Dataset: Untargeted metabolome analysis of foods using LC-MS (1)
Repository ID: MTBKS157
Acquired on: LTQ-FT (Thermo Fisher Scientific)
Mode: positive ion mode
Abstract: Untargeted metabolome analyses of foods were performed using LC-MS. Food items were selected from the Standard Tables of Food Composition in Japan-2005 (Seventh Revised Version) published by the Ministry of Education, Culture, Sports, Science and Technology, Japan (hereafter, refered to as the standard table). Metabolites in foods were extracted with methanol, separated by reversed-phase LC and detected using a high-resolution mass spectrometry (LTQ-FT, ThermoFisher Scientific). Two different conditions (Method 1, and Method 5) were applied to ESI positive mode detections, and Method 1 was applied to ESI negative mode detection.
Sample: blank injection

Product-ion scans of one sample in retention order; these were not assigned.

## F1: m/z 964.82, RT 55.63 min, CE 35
411.65 : 29;
936.72 : 63;
945.89 : 100

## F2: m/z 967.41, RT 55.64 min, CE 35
513.12 : 55;
632.19 : 47;
814.66 : 100;
825.07 : 41;
832.01 : 92;
930.76 : 28;
938.57 : 34;
967.28 : 21

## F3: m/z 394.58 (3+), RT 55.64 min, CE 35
124.85 : 14;
151.82 : 13;
157.11 : 11;
184.88 : 15;
187.11 : 6;
225.06 : 8;
239.22 : 28;
239.93 : 6;
251.38 : 13;
258.78 : 7;
267.26 : 10;
272.85 : 4;
275.91 : 5;
280.08 : 6;
280.87 : 5;
282.80 : 5;
288.08 : 4;
307.29 : 10;
313.48 : 5;
322.13 : 10;
323.16 : 7;
326.99 : 12;
331.08 : 5;
337.08 : 9;
339.54 : 10;
341.13 : 12;
345.10 : 10;
349.16 : 38;
350.45 : 13;
352.47 : 12;
358.37 : 30;
359.22 : 50;
363.25 : 29;
376.14 : 24;
377.31 : 100;
385.21 : 10

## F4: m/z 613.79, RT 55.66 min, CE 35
415.26 : 42;
515.24 : 66;
518.33 : 75;
539.22 : 100;
577.05 : 99

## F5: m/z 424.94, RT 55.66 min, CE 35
243.30 : 100;
253.10 : 36;
265.03 : 83;
357.00 : 44;
406.43 : 47;
407.39 : 89

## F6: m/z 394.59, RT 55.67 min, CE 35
156.81 : 7;
199.14 : 11;
217.25 : 37;
239.16 : 19;
251.91 : 13;
254.75 : 7;
270.28 : 28;
276.58 : 15;
286.98 : 17;
303.13 : 6;
304.98 : 13;
306.17 : 9;
335.24 : 18;
336.38 : 4;
337.27 : 19;
345.11 : 12;
348.90 : 36;
352.18 : 35;
359.32 : 46;
362.90 : 8;
376.57 : 96;
377.26 : 100;
385.20 : 37

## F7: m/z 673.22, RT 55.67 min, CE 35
263.20 : 22;
281.82 : 31;
415.53 : 16;
439.36 : 31;
468.89 : 52;
512.69 : 15;
534.80 : 25;
577.27 : 22;
580.08 : 29;
603.48 : 85;
609.50 : 17;
614.41 : 28;
631.92 : 13;
648.96 : 46;
655.48 : 81;
664.82 : 100

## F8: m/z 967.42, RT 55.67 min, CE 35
319.23 : 7;
849.23 : 100;
948.35 : 32

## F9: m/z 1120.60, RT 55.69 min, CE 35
313.14 : 42;
831.37 : 19;
890.27 : 55;
969.60 : 34;
990.02 : 100

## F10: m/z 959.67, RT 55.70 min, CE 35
429.56 : 100;
627.08 : 52;
723.32 : 87;
942.12 : 67

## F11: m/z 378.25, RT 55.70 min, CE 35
119.17 : 20;
166.90 : 9;
220.98 : 10;
284.67 : 24;
288.60 : 30;
289.28 : 41;
290.03 : 11;
291.40 : 27;
297.31 : 16;
300.13 : 9;
304.05 : 8;
315.02 : 10;
336.93 : 64;
338.19 : 19;
342.26 : 59;
343.23 : 12;
360.37 : 100;
361.18 : 90

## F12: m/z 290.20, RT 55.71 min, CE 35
179.10 : 9;
226.88 : 10;
249.07 : 18;
253.49 : 8;
259.01 : 51;
272.23 : 66;
273.07 : 100

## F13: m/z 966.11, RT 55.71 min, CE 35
460.83 : 69;
863.21 : 43;
948.00 : 100

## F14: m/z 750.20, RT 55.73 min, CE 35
730.87 : 100

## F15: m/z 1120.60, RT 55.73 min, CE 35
396.20 : 17;
701.47 : 78;
745.57 : 75;
943.47 : 53;
970.04 : 32;
1015.72 : 100;
1106.01 : 32

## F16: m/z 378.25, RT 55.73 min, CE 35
111.08 : 4;
127.24 : 5;
131.06 : 7;
139.32 : 6;
144.89 : 7;
153.17 : 3;
165.08 : 6;
175.18 : 7;
179.01 : 3;
205.20 : 3;
216.42 : 7;
258.14 : 4;
288.96 : 8;
302.60 : 6;
316.61 : 3;
328.95 : 4;
333.05 : 4;
336.79 : 8;
339.78 : 15;
340.52 : 8;
343.11 : 15;
347.31 : 4;
355.09 : 5;
360.95 : 100;
364.59 : 2

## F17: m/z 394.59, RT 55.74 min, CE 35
157.14 : 40;
179.09 : 17;
181.27 : 38;
257.00 : 31;
302.54 : 29;
308.02 : 16;
344.27 : 15;
345.28 : 28;
359.19 : 100;
363.05 : 77;
376.44 : 87

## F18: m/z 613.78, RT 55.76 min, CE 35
297.17 : 24;
327.64 : 74;
397.72 : 39;
545.04 : 69;
553.55 : 100;
577.10 : 32;
595.20 : 53;
596.16 : 72

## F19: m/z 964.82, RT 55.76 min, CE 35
491.04 : 38;
547.96 : 18;
791.92 : 16;
910.92 : 13;
916.69 : 100;
965.12 : 51

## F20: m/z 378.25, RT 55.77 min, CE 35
128.99 : 8;
137.36 : 8;
140.92 : 15;
144.94 : 5;
185.25 : 4;
191.00 : 11;
205.75 : 4;
207.50 : 10;
214.84 : 4;
217.11 : 4;
228.14 : 13;
237.13 : 4;
243.16 : 12;
265.35 : 7;
272.21 : 4;
282.72 : 10;
288.61 : 7;
293.90 : 4;
295.17 : 9;
300.91 : 7;
302.68 : 5;
305.25 : 16;
310.73 : 5;
319.97 : 3;
325.35 : 3;
329.10 : 7;
333.25 : 19;
342.97 : 32;
346.97 : 3;
359.87 : 40;
361.11 : 100;
363.49 : 10

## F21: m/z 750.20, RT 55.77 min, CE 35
253.15 : 28;
435.06 : 56;
439.96 : 38;
550.12 : 52;
653.00 : 68;
654.28 : 20;
675.88 : 20;
703.65 : 37;
705.00 : 65;
705.88 : 22;
706.51 : 57;
714.26 : 16;
729.88 : 30;
731.57 : 100;
733.34 : 18;
750.53 : 52

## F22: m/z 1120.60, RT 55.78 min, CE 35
393.63 : 21;
891.75 : 32;
1093.80 : 100

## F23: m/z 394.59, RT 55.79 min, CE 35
135.13 : 5;
137.10 : 9;
155.08 : 6;
276.97 : 15;
296.35 : 13;
303.05 : 5;
313.24 : 4;
326.76 : 20;
340.91 : 7;
344.99 : 19;
352.36 : 11;
358.33 : 9;
363.03 : 27;
370.98 : 9;
376.18 : 30;
377.08 : 100

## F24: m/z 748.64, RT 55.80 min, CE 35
270.57 : 12;
371.35 : 35;
379.79 : 9;
441.65 : 16;
462.47 : 22;
534.50 : 76;
591.32 : 60;
610.54 : 38;
651.83 : 59;
674.83 : 100;
722.24 : 33

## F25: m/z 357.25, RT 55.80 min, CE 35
125.10 : 3;
139.01 : 2;
151.14 : 1;
165.51 : 3;
179.07 : 4;
206.96 : 3;
209.02 : 5;
221.03 : 1;
243.14 : 1;
253.44 : 4;
259.07 : 4;
263.24 : 4;
276.36 : 4;
278.82 : 3;
280.44 : 8;
293.31 : 10;
296.99 : 3;
307.75 : 3;
311.05 : 6;
313.41 : 6;
315.96 : 7;
321.21 : 15;
321.94 : 10;
339.18 : 100;
344.99 : 2;
357.11 : 4

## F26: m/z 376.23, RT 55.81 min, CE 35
107.09 : 17;
125.27 : 19;
156.90 : 66;
165.13 : 14;
168.98 : 32;
214.98 : 17;
235.13 : 77;
242.61 : 17;
286.97 : 32;
313.46 : 18;
323.24 : 35;
325.04 : 24;
327.18 : 34;
333.11 : 94;
334.50 : 62;
341.17 : 100;
345.16 : 11;
348.13 : 21;
357.72 : 22;
358.55 : 10;
359.18 : 42

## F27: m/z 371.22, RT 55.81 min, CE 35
129.09 : 3;
130.90 : 2;
146.76 : 5;
157.11 : 8;
168.25 : 3;
177.22 : 3;
183.00 : 2;
189.20 : 3;
199.08 : 5;
211.05 : 2;
215.33 : 3;
251.29 : 2;
254.84 : 6;
258.74 : 2;
265.27 : 4;
279.81 : 3;
302.81 : 2;
308.02 : 3;
309.30 : 6;
311.38 : 2;
316.20 : 5;
321.95 : 2;
325.14 : 2;
327.35 : 6;
330.00 : 1;
335.20 : 12;
340.58 : 1;
353.21 : 100

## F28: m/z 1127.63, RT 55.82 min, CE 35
306.22 : 31;
633.61 : 32;
965.16 : 26;
1028.35 : 61;
1064.40 : 87;
1074.72 : 76;
1127.80 : 100

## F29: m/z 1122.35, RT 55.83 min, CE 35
746.02 : 11;
766.22 : 5;
779.09 : 24;
789.98 : 15;
878.17 : 29;
878.90 : 23;
890.31 : 22;
989.93 : 58;
991.39 : 13;
1122.32 : 100

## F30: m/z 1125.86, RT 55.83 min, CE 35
709.66 : 100

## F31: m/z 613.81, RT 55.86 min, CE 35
227.28 : 12;
433.21 : 22;
479.52 : 25;
555.09 : 11;
567.51 : 100;
577.86 : 17;
613.84 : 31

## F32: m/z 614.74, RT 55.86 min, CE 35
221.19 : 81;
304.34 : 23;
385.03 : 18;
458.53 : 31;
483.41 : 16;
578.40 : 50;
586.04 : 28;
597.17 : 100;
612.62 : 18

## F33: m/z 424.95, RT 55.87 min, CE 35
154.89 : 6;
267.25 : 30;
329.09 : 20;
331.31 : 11;
351.29 : 62;
367.30 : 13;
374.82 : 21;
378.92 : 22;
380.32 : 7;
407.34 : 100

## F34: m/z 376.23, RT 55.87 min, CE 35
107.00 : 8;
125.11 : 4;
153.25 : 4;
154.85 : 7;
156.71 : 4;
163.29 : 2;
168.84 : 6;
177.53 : 4;
179.18 : 2;
187.02 : 2;
195.15 : 5;
197.10 : 5;
201.15 : 3;
209.07 : 2;
215.02 : 7;
219.03 : 1;
237.12 : 6;
239.11 : 7;
266.36 : 2;
271.06 : 4;
284.86 : 3;
291.27 : 7;
300.62 : 17;
312.79 : 8;
316.98 : 9;
323.02 : 13;
323.63 : 5;
325.43 : 2;
327.34 : 29;
329.86 : 3;
331.01 : 10;
332.34 : 9;
334.81 : 14;
341.07 : 42;
357.95 : 25;
359.03 : 100

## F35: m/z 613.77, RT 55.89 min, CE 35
281.23 : 15;
307.21 : 43;
336.08 : 25;
369.39 : 14;
397.54 : 27;
401.33 : 14;
443.36 : 22;
466.65 : 15;
467.34 : 15;
494.60 : 37;
496.57 : 26;
517.54 : 10;
525.37 : 15;
526.12 : 12;
530.03 : 18;
552.51 : 67;
554.40 : 92;
568.48 : 100;
569.26 : 50;
595.08 : 45;
595.83 : 46

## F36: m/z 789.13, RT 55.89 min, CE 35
419.11 : 56;
590.77 : 70;
629.09 : 76;
749.79 : 77;
770.07 : 100;
771.34 : 51

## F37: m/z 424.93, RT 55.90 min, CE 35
148.87 : 7;
174.89 : 4;
179.03 : 17;
190.65 : 13;
194.98 : 5;
217.04 : 12;
247.33 : 13;
265.18 : 2;
266.91 : 4;
282.24 : 13;
295.86 : 7;
321.88 : 5;
335.19 : 7;
343.35 : 25;
351.30 : 4;
363.08 : 4;
364.99 : 24;
375.03 : 7;
379.14 : 3;
388.03 : 12;
389.27 : 14;
406.21 : 30;
407.08 : 100;
407.71 : 13;
424.85 : 11

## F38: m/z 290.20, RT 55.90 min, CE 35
121.84 : 19;
135.13 : 9;
153.00 : 3;
161.06 : 4;
164.87 : 7;
168.94 : 23;
183.11 : 3;
192.85 : 9;
207.23 : 4;
216.41 : 16;
219.15 : 4;
226.63 : 31;
230.30 : 6;
241.08 : 25;
244.20 : 6;
247.37 : 14;
255.18 : 10;
259.15 : 20;
262.03 : 2;
271.66 : 12;
272.70 : 100;
273.44 : 3

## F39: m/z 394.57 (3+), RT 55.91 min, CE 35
151.47 : 7;
233.14 : 5;
251.15 : 11;
277.10 : 9;
298.60 : 6;
307.05 : 6;
311.19 : 3;
320.31 : 8;
327.26 : 28;
341.43 : 10;
351.42 : 5;
353.17 : 7;
357.10 : 3;
358.93 : 3;
360.06 : 3;
363.01 : 13;
365.56 : 5;
376.14 : 52;
377.19 : 100;
385.09 : 13;
394.72 : 15;
601.99 : 11

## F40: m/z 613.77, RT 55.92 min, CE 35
338.73 : 16;
415.55 : 31;
538.22 : 57;
559.27 : 16;
573.13 : 19;
583.88 : 100;
596.43 : 39;
613.38 : 61
